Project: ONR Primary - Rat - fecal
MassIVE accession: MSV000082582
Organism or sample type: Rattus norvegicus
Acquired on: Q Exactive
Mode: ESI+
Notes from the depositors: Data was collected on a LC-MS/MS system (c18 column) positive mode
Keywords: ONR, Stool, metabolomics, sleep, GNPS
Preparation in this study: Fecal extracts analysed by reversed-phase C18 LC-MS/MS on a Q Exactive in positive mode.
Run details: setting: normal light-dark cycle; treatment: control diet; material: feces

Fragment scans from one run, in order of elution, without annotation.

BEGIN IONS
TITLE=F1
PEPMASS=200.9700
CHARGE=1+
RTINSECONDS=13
84.960 370
102.970 57
116.988 51
134.999 231
136.000 25
144.983 26
153.010 93
162.994 232
163.995 23
172.978 116
190.989 999
191.990 105
200.973 200
END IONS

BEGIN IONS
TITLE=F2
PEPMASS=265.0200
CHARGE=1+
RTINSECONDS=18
84.960 300
98.975 555
116.986 149
122.071 999
144.048 269
144.981 241
158.997 504
162.992 286
177.007 303
200.973 146
218.984 843
219.985 111
232.928 355
250.938 181
END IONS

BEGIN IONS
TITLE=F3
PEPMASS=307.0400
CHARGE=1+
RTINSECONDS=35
170.073 67
179.044 22
189.029 21
205.042 158
206.056 106
207.039 999
208.042 277
307.040 93
END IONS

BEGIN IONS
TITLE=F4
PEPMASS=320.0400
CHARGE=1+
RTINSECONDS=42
168.058 110
169.042 32
175.031 140
193.042 36
203.026 999
204.030 42
205.043 41
221.036 61
246.157 28
247.304 29
267.290 27
284.997 60
END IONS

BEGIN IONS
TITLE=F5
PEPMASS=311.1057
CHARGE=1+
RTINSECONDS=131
53.897 36
101.060 60
127.120 44
144.926 45
211.054 344
221.898 45
251.070 64
257.308 46
311.106 999
END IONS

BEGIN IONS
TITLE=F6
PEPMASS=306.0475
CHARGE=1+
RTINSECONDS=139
51.913 53
57.081 58
258.044 100
264.873 105
291.024 285
306.047 999
END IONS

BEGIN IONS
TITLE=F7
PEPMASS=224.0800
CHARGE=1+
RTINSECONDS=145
67.055 79
125.015 912
138.994 27
153.070 29
154.078 28
163.031 93
165.010 37
179.062 614
180.066 31
189.047 102
206.073 123
207.057 999
208.061 54
224.084 184
END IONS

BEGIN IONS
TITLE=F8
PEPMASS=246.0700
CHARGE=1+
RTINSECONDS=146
80.100 128
111.914 132
119.005 126
130.066 176
147.093 276
246.066 999
END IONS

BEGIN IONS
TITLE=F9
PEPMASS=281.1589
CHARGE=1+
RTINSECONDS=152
61.962 35
123.092 46
171.975 37
281.159 999
END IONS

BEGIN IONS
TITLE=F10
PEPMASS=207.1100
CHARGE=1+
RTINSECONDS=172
84.960 999
102.970 186
125.986 216
133.101 27
143.997 327
147.080 85
147.117 29
149.060 22
161.096 63
162.007 24
165.102 333
189.091 28
207.113 149
END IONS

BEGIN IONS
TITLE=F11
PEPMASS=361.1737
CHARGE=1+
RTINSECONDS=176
61.944 150
74.972 145
76.024 151
148.073 999
233.126 278
296.752 189
296.851 175
307.250 182
END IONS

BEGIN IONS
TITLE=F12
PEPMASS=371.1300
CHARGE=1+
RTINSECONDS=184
148.076 106
159.112 29
166.086 999
167.089 31
273.159 37
291.171 105
END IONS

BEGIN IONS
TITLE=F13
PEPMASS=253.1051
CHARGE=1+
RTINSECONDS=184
55.055 40
57.955 42
97.065 58
126.091 42
147.081 43
147.116 64
171.118 76
189.128 59
197.096 56
206.155 56
217.122 58
235.133 86
253.105 999
END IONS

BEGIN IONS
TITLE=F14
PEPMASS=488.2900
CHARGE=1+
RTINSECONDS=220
50.006 26
110.071 50
178.097 275
180.103 42
184.108 43
196.108 999
345.145 145
488.289 253
END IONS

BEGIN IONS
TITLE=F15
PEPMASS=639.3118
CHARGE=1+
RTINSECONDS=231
212.066 588
212.086 27
224.066 834
225.069 55
337.151 67
345.155 999
346.158 93
389.146 571
390.148 51
470.239 190
514.228 462
515.234 67
639.312 96
END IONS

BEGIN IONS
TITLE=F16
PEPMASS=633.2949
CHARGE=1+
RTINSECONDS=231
55.936 27
224.059 38
227.850 30
236.061 35
254.070 41
383.128 999
384.129 58
401.140 456
402.144 34
508.213 352
522.039 31
626.775 35
633.302 237
END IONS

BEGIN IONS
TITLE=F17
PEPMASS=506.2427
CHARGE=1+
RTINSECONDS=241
84.960 46
129.941 28
140.102 26
156.947 27
171.092 201
180.102 39
401.200 188
419.212 135
437.223 58
465.214 189
483.227 999
484.231 64
501.237 102
END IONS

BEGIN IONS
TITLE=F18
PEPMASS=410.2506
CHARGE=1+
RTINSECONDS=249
81.070 66
95.086 106
107.086 53
113.096 43
135.117 47
157.101 87
159.117 60
169.102 47
244.076 43
252.187 62
410.252 999
END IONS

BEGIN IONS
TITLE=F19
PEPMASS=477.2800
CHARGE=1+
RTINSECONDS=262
73.981 423
75.027 461
90.003 447
91.913 496
97.136 419
107.086 705
121.101 536
147.117 445
159.118 649
169.050 766
201.110 412
287.114 444
424.863 557
441.267 999
END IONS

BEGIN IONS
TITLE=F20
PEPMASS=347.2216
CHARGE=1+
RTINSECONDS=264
85.065 782
93.070 230
107.086 142
133.101 137
237.164 572
241.159 123
255.174 424
269.190 402
283.170 363
301.179 999
311.200 778
329.176 224
329.212 537
347.218 619
END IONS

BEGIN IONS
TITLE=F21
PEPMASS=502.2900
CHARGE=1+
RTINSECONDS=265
107.086 78
502.297 999
END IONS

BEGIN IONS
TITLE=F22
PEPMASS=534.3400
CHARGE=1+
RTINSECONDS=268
60.009 27
95.086 32
112.931 32
259.991 36
326.212 60
344.223 209
345.225 40
346.724 32
362.233 999
411.218 65
429.232 71
447.243 349
465.251 360
END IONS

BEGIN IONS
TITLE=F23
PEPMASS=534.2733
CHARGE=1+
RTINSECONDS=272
109.102 56
127.929 49
250.188 52
274.803 67
312.910 57
411.220 75
417.062 68
429.230 416
447.243 999
448.244 124
465.253 873
483.266 87
493.249 99
511.260 620
END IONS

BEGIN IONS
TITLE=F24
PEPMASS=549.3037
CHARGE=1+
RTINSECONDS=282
91.914 52
116.043 39
134.096 65
140.068 192
175.989 37
180.103 47
218.142 40
240.023 42
407.165 40
424.217 130
427.192 60
445.206 163
509.217 159
549.299 999
END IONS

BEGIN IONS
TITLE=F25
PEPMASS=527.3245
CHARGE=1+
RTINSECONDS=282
91.913 59
122.857 34
161.797 35
217.134 59
328.203 119
342.218 999
343.223 48
370.216 65
374.763 43
384.226 242
388.224 41
402.241 151
467.304 44
527.332 556
END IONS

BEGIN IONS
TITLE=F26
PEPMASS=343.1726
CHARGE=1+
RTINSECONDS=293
95.086 34
107.086 40
129.070 38
177.074 104
193.102 37
240.232 999
241.235 57
249.165 66
250.171 31
297.167 120
343.173 131
END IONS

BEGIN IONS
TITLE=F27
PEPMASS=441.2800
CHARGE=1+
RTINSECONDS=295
69.071 67
81.070 48
95.086 69
109.102 79
119.086 62
121.102 48
133.102 62
135.117 50
149.096 50
173.134 50
175.113 48
386.138 50
423.333 78
441.283 999
END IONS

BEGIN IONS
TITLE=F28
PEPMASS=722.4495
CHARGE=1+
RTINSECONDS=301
91.911 31
116.148 27
118.049 27
152.007 31
162.092 40
168.103 59
180.102 999
287.176 59
305.187 289
313.769 31
430.271 404
535.399 31
END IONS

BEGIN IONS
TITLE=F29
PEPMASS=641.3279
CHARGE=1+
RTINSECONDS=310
212.066 380
224.066 999
225.069 37
315.167 183
337.150 645
338.154 52
349.150 121
641.328 23
END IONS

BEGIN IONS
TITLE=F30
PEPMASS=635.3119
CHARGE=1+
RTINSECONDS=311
91.912 51
180.102 41
224.060 201
242.069 68
254.070 25
331.136 160
343.140 31
349.144 999
350.147 98
367.154 312
385.144 43
456.216 127
510.228 144
635.309 27
END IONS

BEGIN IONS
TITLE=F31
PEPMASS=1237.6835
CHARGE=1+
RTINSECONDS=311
148.073 91
177.084 34
202.084 678
212.066 184
224.066 999
225.069 42
315.168 903
316.168 50
327.167 157
337.150 482
349.152 62
619.350 59
641.333 75
974.223 53
END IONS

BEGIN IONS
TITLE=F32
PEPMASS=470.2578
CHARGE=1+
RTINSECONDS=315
80.948 21
171.138 281
180.102 141
429.232 282
447.242 999
448.248 109
END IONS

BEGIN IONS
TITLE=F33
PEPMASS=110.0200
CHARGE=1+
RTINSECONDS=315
67.055 177
77.999 142
81.070 41
87.004 999
88.004 45
96.010 85
97.010 23
END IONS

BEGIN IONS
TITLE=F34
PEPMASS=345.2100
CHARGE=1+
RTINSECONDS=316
53.941 37
59.897 44
95.086 84
121.101 50
150.103 49
187.112 343
209.802 55
225.127 276
267.174 999
268.175 52
327.196 220
345.208 69
END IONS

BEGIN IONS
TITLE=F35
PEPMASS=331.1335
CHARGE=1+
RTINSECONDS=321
71.977 32
91.912 60
189.112 38
206.021 32
267.173 46
283.130 999
284.134 37
285.140 33
285.185 37
303.917 32
313.178 49
331.134 463
END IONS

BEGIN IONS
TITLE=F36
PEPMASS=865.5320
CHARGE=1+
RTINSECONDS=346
80.948 999
82.945 49
437.264 164
473.241 348
473.311 21
END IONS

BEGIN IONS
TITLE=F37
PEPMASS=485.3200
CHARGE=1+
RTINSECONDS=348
65.894 41
190.866 54
268.884 61
389.353 59
441.334 999
442.338 110
445.204 386
485.327 264
END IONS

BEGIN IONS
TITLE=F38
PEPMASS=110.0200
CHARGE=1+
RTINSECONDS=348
67.055 101
77.999 83
81.070 34
87.004 999
88.004 98
96.009 128
97.010 29
END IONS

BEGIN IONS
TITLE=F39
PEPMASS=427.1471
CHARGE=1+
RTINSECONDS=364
61.999 20
93.070 21
121.102 21
145.103 25
149.096 332
327.253 20
359.160 999
360.164 83
END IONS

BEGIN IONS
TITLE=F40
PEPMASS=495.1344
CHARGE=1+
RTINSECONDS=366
53.917 39
72.025 47
91.914 61
184.074 333
289.307 58
324.307 57
343.120 52
359.160 999
END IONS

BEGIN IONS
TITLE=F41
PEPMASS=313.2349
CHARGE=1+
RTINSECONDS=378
64.050 23
65.967 26
159.118 33
185.097 68
253.196 146
313.237 999
END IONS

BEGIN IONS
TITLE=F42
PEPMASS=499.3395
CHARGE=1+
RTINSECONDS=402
90.977 182
91.911 45
143.899 35
158.964 85
226.952 86
291.197 39
499.334 999
END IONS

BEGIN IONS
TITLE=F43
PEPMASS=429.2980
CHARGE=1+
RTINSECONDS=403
149.097 884
309.280 490
310.280 108
429.297 999
END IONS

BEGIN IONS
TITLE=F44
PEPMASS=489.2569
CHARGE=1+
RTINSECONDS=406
90.977 287
147.055 44
287.901 43
316.101 38
421.270 999
422.272 72
430.403 45
489.258 154
END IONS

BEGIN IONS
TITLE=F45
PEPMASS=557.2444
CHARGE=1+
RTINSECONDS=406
72.075 39
83.948 37
89.060 56
90.977 372
310.833 55
325.213 45
406.206 45
421.269 999
422.275 77
455.495 54
489.259 307
557.245 63
END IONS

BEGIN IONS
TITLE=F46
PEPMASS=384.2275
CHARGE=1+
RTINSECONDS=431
72.903 49
221.152 412
331.686 56
343.223 661
350.345 70
384.228 999
END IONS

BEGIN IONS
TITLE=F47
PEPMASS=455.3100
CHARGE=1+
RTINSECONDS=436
75.985 21
93.959 24
111.903 27
123.042 27
355.263 187
355.300 26
365.405 29
434.027 28
437.350 27
455.312 999
END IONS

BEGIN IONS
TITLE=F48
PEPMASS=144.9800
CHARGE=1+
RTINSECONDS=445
62.930 180
103.956 115
121.966 999
144.982 51
END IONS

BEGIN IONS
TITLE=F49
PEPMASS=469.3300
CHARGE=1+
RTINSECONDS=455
89.060 10
91.913 10
123.042 36
128.954 16
140.159 10
191.090 9
248.977 10
321.276 67
343.103 11
367.389 9
369.277 436
370.280 66
451.312 19
469.329 999
END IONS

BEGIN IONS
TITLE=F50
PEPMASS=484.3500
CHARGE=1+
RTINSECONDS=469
64.978 84
91.915 51
275.933 49
321.277 477
349.214 75
410.382 65
484.350 999
END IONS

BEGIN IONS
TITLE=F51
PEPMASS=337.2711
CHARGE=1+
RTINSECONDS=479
64.978 361
80.948 64
116.078 39
122.133 43
207.085 50
209.871 35
260.122 38
337.271 999
END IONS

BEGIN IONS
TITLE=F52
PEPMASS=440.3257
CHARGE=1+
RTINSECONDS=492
67.093 12
90.977 47
91.912 20
158.034 180
238.904 12
305.282 88
440.326 999
END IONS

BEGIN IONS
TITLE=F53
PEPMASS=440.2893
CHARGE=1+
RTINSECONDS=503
50.019 53
63.095 64
90.977 114
149.948 74
156.109 74
265.201 89
266.715 75
291.229 378
302.934 80
440.287 999
END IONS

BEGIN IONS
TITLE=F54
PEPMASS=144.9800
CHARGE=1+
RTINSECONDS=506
62.930 195
103.956 107
121.966 999
144.982 51
END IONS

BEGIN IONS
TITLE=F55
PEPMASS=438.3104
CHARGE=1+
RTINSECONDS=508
53.963 44
73.060 55
90.977 83
142.885 55
168.052 60
215.198 58
289.251 135
303.269 72
353.426 64
438.311 999
END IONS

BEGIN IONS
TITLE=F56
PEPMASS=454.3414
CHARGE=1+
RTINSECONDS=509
87.086 6
172.050 131
213.089 28
305.281 96
306.282 7
345.251 6
454.342 999
END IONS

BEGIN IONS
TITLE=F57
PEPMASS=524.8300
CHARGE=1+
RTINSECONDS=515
89.113 50
120.885 53
135.914 55
184.889 999
223.778 54
252.877 665
274.043 53
320.863 373
END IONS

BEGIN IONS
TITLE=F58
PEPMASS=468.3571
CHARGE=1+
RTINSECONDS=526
184.890 7
186.065 127
187.070 7
305.281 105
314.233 5
326.859 6
468.358 999
END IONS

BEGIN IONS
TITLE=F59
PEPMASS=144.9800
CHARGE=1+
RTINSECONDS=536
62.930 165
103.956 100
121.966 999
144.982 56
END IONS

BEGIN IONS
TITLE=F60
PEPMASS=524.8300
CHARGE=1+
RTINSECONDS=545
80.109 68
83.907 46
117.900 52
184.889 999
252.876 683
274.296 64
286.225 55
320.864 325
END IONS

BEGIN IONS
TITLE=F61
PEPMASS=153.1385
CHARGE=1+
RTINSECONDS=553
63.909 22
88.005 101
89.002 343
97.010 29
98.008 171
100.015 27
101.011 42
112.018 28
113.977 22
117.960 44
146.051 23
153.139 999
END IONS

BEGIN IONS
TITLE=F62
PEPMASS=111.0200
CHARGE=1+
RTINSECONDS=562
69.045 999
70.029 362
70.066 431
83.061 282
87.004 420
88.005 481
END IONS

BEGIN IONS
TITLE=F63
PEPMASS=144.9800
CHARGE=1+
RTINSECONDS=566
62.930 211
103.956 122
121.966 999
144.982 57
END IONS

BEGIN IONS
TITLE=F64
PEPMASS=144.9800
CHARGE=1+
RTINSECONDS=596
62.930 199
103.956 113
121.966 999
144.982 57
END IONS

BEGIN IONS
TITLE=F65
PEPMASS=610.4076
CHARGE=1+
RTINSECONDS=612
61.991 24
90.873 24
91.859 25
276.101 30
345.132 35
395.227 28
457.255 221
553.625 27
569.382 999
570.386 169
594.331 34
END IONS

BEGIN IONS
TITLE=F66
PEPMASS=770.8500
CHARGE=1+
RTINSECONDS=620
54.959 61
61.016 58
80.033 59
88.104 63
90.977 538
158.964 631
216.797 78
226.952 999
301.212 89
306.370 69
362.927 97
388.451 86
473.184 72
492.161 69
END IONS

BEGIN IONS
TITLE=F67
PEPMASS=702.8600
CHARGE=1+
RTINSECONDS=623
59.050 69
86.008 45
90.977 669
120.974 41
158.964 705
226.952 999
362.928 180
END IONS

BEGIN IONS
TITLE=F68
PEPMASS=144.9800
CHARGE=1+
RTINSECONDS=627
62.930 171
103.956 104
121.966 999
144.982 58
END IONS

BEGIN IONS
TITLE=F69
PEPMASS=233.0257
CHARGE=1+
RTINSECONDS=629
87.977 356
104.008 999
141.142 67
147.015 274
END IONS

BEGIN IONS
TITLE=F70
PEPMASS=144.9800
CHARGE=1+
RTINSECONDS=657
62.930 188
103.956 111
121.966 999
144.982 62
END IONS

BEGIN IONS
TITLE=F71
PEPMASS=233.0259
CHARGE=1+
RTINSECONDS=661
55.039 55
58.063 54
85.070 78
87.977 676
104.008 999
105.004 139
147.015 384
174.127 80
180.143 76
224.985 73
END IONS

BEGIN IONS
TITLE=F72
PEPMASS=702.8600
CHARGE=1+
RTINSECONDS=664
50.906 31
59.050 41
61.986 36
90.977 569
158.964 692
182.898 36
226.952 999
312.263 48
362.926 52
406.152 56
627.286 45
661.256 46
END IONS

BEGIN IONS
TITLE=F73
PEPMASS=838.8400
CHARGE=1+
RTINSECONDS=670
50.053 55
59.050 96
90.977 378
158.964 525
226.952 999
362.925 155
536.755 93
END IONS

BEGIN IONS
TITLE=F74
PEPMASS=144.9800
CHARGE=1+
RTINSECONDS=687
62.930 176
103.956 104
121.966 999
144.982 60
END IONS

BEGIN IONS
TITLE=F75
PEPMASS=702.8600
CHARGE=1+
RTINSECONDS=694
90.977 426
122.139 37
129.162 38
158.964 649
226.952 999
362.925 83
485.450 45
626.709 52
END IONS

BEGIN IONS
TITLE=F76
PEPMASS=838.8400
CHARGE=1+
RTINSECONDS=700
72.068 47
73.951 58
90.977 429
158.964 595
218.259 54
226.952 999
362.927 128
659.005 65
813.409 73
END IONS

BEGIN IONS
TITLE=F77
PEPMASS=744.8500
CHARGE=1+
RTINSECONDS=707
64.978 511
90.977 68
158.965 41
200.952 999
226.952 45
336.927 272
404.914 31
END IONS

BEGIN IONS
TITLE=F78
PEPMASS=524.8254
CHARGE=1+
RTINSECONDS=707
184.889 999
185.890 25
252.877 738
253.877 73
320.864 434
388.852 26
END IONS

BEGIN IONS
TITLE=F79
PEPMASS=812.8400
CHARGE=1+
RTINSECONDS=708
64.978 498
90.977 101
158.965 79
200.952 999
226.952 79
336.928 195
404.915 57
END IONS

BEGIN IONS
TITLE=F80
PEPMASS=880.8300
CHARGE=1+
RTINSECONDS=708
64.978 402
90.977 138
158.964 112
200.952 999
226.952 117
267.965 25
336.927 322
356.902 27
404.915 48
472.896 34
520.801 26
555.272 24
680.920 28
811.962 30
END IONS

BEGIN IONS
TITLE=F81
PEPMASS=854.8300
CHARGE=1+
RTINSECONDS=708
64.978 373
90.977 111
98.878 51
158.965 119
174.953 999
200.952 602
226.952 97
242.941 79
310.927 459
314.107 49
378.917 287
446.906 81
606.254 66
644.624 52
END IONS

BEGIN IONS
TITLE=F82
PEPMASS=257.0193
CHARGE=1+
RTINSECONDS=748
111.089 999
189.032 377
233.895 94
235.081 100
END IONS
